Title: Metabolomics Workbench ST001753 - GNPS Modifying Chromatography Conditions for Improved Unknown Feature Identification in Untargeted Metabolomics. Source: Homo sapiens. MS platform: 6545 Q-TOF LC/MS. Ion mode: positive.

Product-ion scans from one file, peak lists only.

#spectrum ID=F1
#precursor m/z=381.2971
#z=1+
86.093 [9];
88.978 [11];
90.977 [28];
189.091 [28];
220.994 [17];
241.178 [28];
273.871 [8];
317.202 [14];
349.201 [16];
381.298 [100]
END

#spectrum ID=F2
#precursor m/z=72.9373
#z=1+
41.038 [28];
43.019 [16];
44.050 [42];
44.980 [14];
45.034 [94];
45.051 [16];
55.934 [68];
57.032 [4];
70.065 [26];
72.936 [100]
END

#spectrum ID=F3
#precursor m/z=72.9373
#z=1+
41.039 [7];
41.189 [1];
42.033 [16];
43.017 [2];
44.050 [29];
45.034 [72];
45.051 [17];
45.092 [2];
55.934 [54];
72.937 [100]
END

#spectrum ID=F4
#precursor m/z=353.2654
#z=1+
64.977 [96];
80.948 [69];
90.977 [83];
127.056 [62];
178.085 [67];
238.134 [35];
260.122 [32];
308.262 [43];
310.208 [31];
353.268 [100]
END

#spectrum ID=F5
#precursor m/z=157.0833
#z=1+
51.941 [24];
52.947 [41];
53.940 [42];
72.080 [12];
83.049 [56];
83.929 [17];
84.937 [10];
84.963 [35];
96.937 [100];
101.105 [29]
END

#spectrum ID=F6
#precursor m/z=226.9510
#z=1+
55.056 [3];
73.039 [13];
73.066 [2];
90.976 [100];
109.099 [4];
134.989 [4];
135.116 [3];
137.007 [3];
167.018 [10];
170.865 [4]
END

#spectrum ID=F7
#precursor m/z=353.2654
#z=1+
40.962 [39];
57.071 [62];
83.083 [56];
90.974 [60];
113.973 [29];
127.110 [18];
173.053 [24];
207.135 [24];
278.217 [100];
309.277 [22]
END

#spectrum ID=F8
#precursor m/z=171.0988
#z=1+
57.934 [23];
67.054 [27];
79.015 [19];
93.974 [67];
96.919 [37];
96.937 [100];
97.065 [30];
97.937 [87];
171.097 [40]
END

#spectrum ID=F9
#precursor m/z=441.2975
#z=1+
119.086 [1];
158.964 [1];
239.021 [1];
315.154 [11];
347.849 [1];
367.801 [3];
373.180 [1];
441.297 [100]
END

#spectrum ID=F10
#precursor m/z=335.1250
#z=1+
64.975 [6];
88.978 [2];
111.080 [15];
225.026 [7];
228.908 [9];
238.868 [5];
243.129 [9];
243.174 [26];
303.223 [12];
335.123 [100]
END

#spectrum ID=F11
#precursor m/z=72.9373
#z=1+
41.040 [25];
43.001 [10];
43.029 [21];
43.054 [11];
44.013 [5];
45.033 [62];
45.054 [24];
55.934 [51];
71.071 [5];
72.938 [100]
END

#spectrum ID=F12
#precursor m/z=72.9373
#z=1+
42.034 [21];
43.018 [21];
43.034 [10];
45.034 [100];
55.056 [10];
55.935 [69];
57.034 [10];
57.058 [6];
58.039 [8];
72.937 [90]
END

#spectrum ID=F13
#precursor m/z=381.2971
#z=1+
80.021 [17];
87.042 [15];
90.976 [19];
135.004 [6];
179.104 [10];
201.125 [15];
223.094 [10];
251.787 [6];
334.794 [9];
381.294 [100]
END

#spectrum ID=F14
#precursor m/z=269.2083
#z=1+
64.977 [38];
73.041 [49];
90.975 [28];
105.033 [58];
123.114 [55];
161.033 [31];
163.145 [100];
165.051 [82];
181.081 [24];
269.207 [85]
END

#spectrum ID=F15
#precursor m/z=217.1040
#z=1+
55.935 [45];
80.947 [35];
89.942 [72];
129.860 [44];
152.877 [28];
156.866 [68];
184.860 [61];
184.948 [100];
185.864 [51];
217.101 [40]
END

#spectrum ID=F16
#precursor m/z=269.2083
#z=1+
55.054 [97];
61.040 [93];
73.040 [52];
81.067 [72];
83.084 [98];
90.976 [37];
109.100 [100];
167.861 [40];
226.249 [73];
269.204 [71]
END

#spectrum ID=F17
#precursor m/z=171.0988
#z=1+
51.938 [29];
53.945 [43];
55.055 [29];
57.071 [70];
69.069 [53];
85.027 [32];
94.972 [21];
97.937 [100];
139.069 [15];
154.062 [45]
END

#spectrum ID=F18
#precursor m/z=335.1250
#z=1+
81.015 [23];
89.058 [11];
90.976 [8];
91.050 [11];
111.119 [27];
201.051 [18];
240.815 [12];
259.997 [21];
303.200 [17];
335.120 [100]
END

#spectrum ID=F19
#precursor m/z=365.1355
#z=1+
81.951 [12];
138.052 [7];
203.054 [9];
231.798 [4];
247.093 [5];
262.195 [3];
274.787 [4];
321.249 [6];
333.201 [5];
365.134 [100]
END

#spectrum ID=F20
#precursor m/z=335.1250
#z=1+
64.977 [6];
73.064 [5];
178.094 [6];
183.152 [15];
197.074 [5];
226.887 [9];
231.088 [14];
279.154 [6];
289.222 [12];
335.127 [100]
END

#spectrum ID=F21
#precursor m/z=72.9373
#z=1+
43.055 [23];
44.049 [7];
44.999 [15];
45.034 [52];
45.060 [1];
45.469 [2];
55.934 [52];
72.937 [100]
END

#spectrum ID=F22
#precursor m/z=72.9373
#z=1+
41.039 [7];
43.018 [45];
44.049 [22];
44.188 [2];
45.034 [85];
45.056 [2];
55.934 [38];
56.261 [5];
57.058 [10];
72.937 [100]
END

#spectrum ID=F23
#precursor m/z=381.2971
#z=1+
43.055 [52];
137.052 [30];
141.051 [74];
153.048 [32];
174.121 [24];
244.982 [33];
261.100 [26];
349.226 [47];
349.829 [19];
381.300 [100]
END

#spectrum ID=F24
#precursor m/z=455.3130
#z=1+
74.096 [9];
101.058 [5];
143.130 [6];
190.019 [6];
217.865 [5];
223.104 [5];
315.157 [7];
319.791 [7];
409.783 [25];
455.313 [100]
END

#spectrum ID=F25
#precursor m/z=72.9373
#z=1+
43.017 [8];
43.054 [5];
44.048 [4];
45.034 [48];
45.052 [7];
46.065 [6];
53.972 [1];
55.935 [61];
57.058 [6];
72.937 [100]
END

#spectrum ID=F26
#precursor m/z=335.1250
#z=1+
46.066 [58];
64.978 [42];
91.056 [10];
120.988 [31];
160.975 [30];
203.076 [6];
289.141 [21];
295.184 [6];
303.131 [23];
335.123 [100]
END

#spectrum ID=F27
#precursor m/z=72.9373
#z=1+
41.038 [2];
42.033 [11];
43.018 [13];
43.038 [5];
44.050 [21];
45.034 [81];
55.935 [100];
56.049 [8];
72.937 [80]
END

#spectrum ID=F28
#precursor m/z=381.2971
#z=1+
57.071 [49];
71.084 [100];
73.039 [84];
90.976 [42];
180.107 [57];
241.153 [38];
294.294 [44];
313.183 [54];
325.175 [57];
381.295 [87]
END

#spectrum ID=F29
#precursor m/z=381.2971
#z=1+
45.035 [100];
67.055 [68];
90.973 [65];
100.112 [72];
137.130 [14];
234.815 [16];
244.916 [18];
250.168 [24];
265.140 [62];
381.302 [65]
END

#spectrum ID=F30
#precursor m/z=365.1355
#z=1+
64.976 [13];
130.075 [12];
203.051 [17];
212.871 [9];
228.937 [11];
247.809 [12];
253.047 [6];
275.799 [8];
347.185 [8];
365.134 [100]
END

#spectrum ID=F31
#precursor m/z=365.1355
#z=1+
90.979 [11];
145.064 [13];
203.055 [10];
224.234 [4];
240.227 [8];
249.070 [6];
275.803 [6];
307.272 [6];
308.145 [8];
365.136 [100]
END

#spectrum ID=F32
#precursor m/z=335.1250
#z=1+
69.068 [7];
90.976 [36];
119.085 [15];
151.020 [19];
173.047 [44];
198.893 [13];
201.100 [20];
245.795 [17];
333.157 [13];
335.127 [100]
END

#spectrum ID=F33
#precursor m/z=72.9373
41.039 [34];
44.051 [6];
45.033 [80];
45.166 [2];
46.248 [4];
55.935 [81];
57.034 [9];
70.065 [13];
72.937 [100]
END

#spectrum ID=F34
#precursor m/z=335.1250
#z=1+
57.068 [1];
90.973 [5];
109.029 [8];
173.047 [12];
228.908 [10];
247.169 [5];
254.865 [9];
302.888 [7];
335.125 [100]
END

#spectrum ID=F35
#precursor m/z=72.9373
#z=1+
41.038 [7];
43.018 [5];
44.049 [7];
45.034 [58];
55.054 [6];
55.935 [26];
57.058 [2];
58.027 [4];
58.042 [2];
72.937 [100]
END

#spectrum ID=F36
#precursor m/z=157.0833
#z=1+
50.955 [29];
52.948 [100];
53.947 [53];
57.034 [40];
83.928 [61];
85.065 [24];
94.944 [98];
96.937 [26];
111.081 [22];
144.186 [88]
END

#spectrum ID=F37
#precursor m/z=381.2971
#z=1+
46.065 [29];
90.976 [28];
107.963 [13];
146.910 [22];
147.081 [20];
151.104 [21];
232.883 [15];
239.144 [15];
349.098 [12];
381.296 [100]
END

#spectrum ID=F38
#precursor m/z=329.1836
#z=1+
68.011 [22];
98.985 [79];
99.059 [20];
99.080 [5];
174.993 [30];
199.999 [10];
267.925 [7];
297.206 [6];
298.986 [9];
329.187 [100]
END

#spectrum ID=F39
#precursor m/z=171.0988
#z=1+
44.049 [33];
52.948 [11];
93.966 [18];
94.976 [100];
95.014 [2];
96.926 [83];
98.934 [8];
98.959 [9];
153.101 [38];
171.097 [65]
END

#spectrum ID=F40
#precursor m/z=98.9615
53.939 [8];
55.935 [12];
67.052 [2];
70.980 [12];
80.973 [100]
END

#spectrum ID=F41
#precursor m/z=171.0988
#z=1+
43.056 [17];
52.947 [17];
53.949 [46];
72.939 [33];
86.947 [99];
92.966 [25];
96.939 [67];
97.935 [100];
98.943 [53];
137.961 [33]
END

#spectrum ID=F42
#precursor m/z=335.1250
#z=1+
45.034 [47];
200.137 [11];
267.116 [11];
335.126 [100]
END

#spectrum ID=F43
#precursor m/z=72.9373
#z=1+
41.038 [10];
42.033 [7];
43.017 [8];
43.053 [4];
44.013 [7];
44.050 [23];
45.034 [91];
55.935 [41];
57.057 [13];
72.937 [100]
END

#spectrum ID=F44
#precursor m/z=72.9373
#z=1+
41.039 [19];
43.018 [10];
43.029 [7];
43.124 [4];
43.392 [5];
44.015 [10];
44.997 [5];
45.033 [54];
55.935 [75];
72.937 [100]
END

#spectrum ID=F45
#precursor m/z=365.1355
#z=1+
126.048 [7];
185.039 [4];
201.048 [3];
247.809 [5];
251.044 [12];
261.788 [12];
296.789 [4];
305.942 [4];
319.153 [6];
365.134 [100]
END

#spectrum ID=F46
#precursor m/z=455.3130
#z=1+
129.054 [4];
274.792 [5];
316.937 [3];
329.112 [3];
329.169 [3];
360.796 [6];
363.788 [14];
409.790 [3];
410.794 [3];
455.312 [100]
END

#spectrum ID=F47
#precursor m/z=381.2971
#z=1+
59.048 [13];
83.086 [36];
83.104 [7];
90.975 [24];
111.079 [9];
143.068 [9];
153.987 [7];
335.217 [10];
349.041 [36];
381.297 [100]
END

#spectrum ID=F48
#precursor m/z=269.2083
71.046 [23];
71.083 [29];
73.039 [100];
92.914 [24];
115.085 [23];
157.107 [26];
162.869 [19];
163.005 [14];
252.232 [45];
269.208 [39]
END

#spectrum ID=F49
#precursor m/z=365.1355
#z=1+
83.085 [11];
160.031 [12];
160.974 [19];
191.177 [6];
252.947 [4];
261.037 [7];
275.922 [14];
277.133 [12];
329.227 [5];
365.134 [100]
END

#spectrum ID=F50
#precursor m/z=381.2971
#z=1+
64.978 [31];
83.088 [7];
90.061 [19];
90.975 [28];
162.998 [20];
179.067 [29];
237.190 [11];
253.142 [13];
349.197 [33];
381.298 [100]
END

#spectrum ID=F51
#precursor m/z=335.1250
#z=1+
180.892 [15];
219.169 [3];
227.834 [20];
228.904 [2];
243.937 [8];
287.115 [6];
303.221 [11];
305.869 [4];
317.135 [4];
335.123 [100]
END

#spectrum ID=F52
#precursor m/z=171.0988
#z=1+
43.054 [100];
46.994 [28];
57.934 [45];
64.978 [24];
66.964 [39];
69.033 [56];
93.969 [26];
94.973 [41];
96.927 [35];
96.939 [45]
END

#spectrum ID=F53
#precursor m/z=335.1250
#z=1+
90.976 [100];
121.046 [53];
121.059 [28];
173.046 [69];
226.906 [68];
244.865 [42];
258.998 [94];
261.064 [29];
271.054 [54];
271.089 [94]
END

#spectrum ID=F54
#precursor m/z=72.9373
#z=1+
41.039 [45];
43.018 [38];
43.040 [20];
44.051 [64];
44.997 [14];
45.034 [86];
45.053 [15];
55.934 [63];
56.050 [22];
72.937 [100]
END

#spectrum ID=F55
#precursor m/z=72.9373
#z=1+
41.040 [7];
42.034 [10];
42.171 [2];
43.018 [26];
44.050 [33];
45.034 [100];
55.935 [81];
57.033 [6];
57.056 [5];
72.937 [88]
END

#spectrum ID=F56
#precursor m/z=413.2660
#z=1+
59.059 [5];
90.977 [8];
169.045 [6];
171.004 [9];
189.014 [24];
277.138 [5];
301.139 [20];
351.812 [7];
353.826 [19];
413.263 [100]
END

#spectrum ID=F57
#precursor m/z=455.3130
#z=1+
45.032 [10];
168.945 [4];
201.088 [4];
315.156 [3];
318.897 [6];
319.793 [6];
329.168 [4];
365.789 [6];
424.242 [5];
455.311 [100]
END

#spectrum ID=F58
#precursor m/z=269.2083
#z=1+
43.017 [17];
69.069 [48];
73.038 [40];
90.978 [9];
121.102 [13];
178.912 [26];
196.180 [10];
224.135 [15];
226.250 [54];
269.207 [100]
END

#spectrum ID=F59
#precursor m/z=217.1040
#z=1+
55.053 [28];
55.935 [78];
81.071 [36];
84.937 [100];
126.876 [25];
140.872 [25];
154.942 [17];
156.868 [81];
157.867 [56];
217.103 [49]
END

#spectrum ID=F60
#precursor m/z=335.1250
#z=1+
62.981 [14];
86.095 [13];
91.053 [8];
123.081 [5];
133.104 [12];
168.864 [5];
228.978 [4];
303.119 [7];
303.155 [4];
335.125 [100]
END
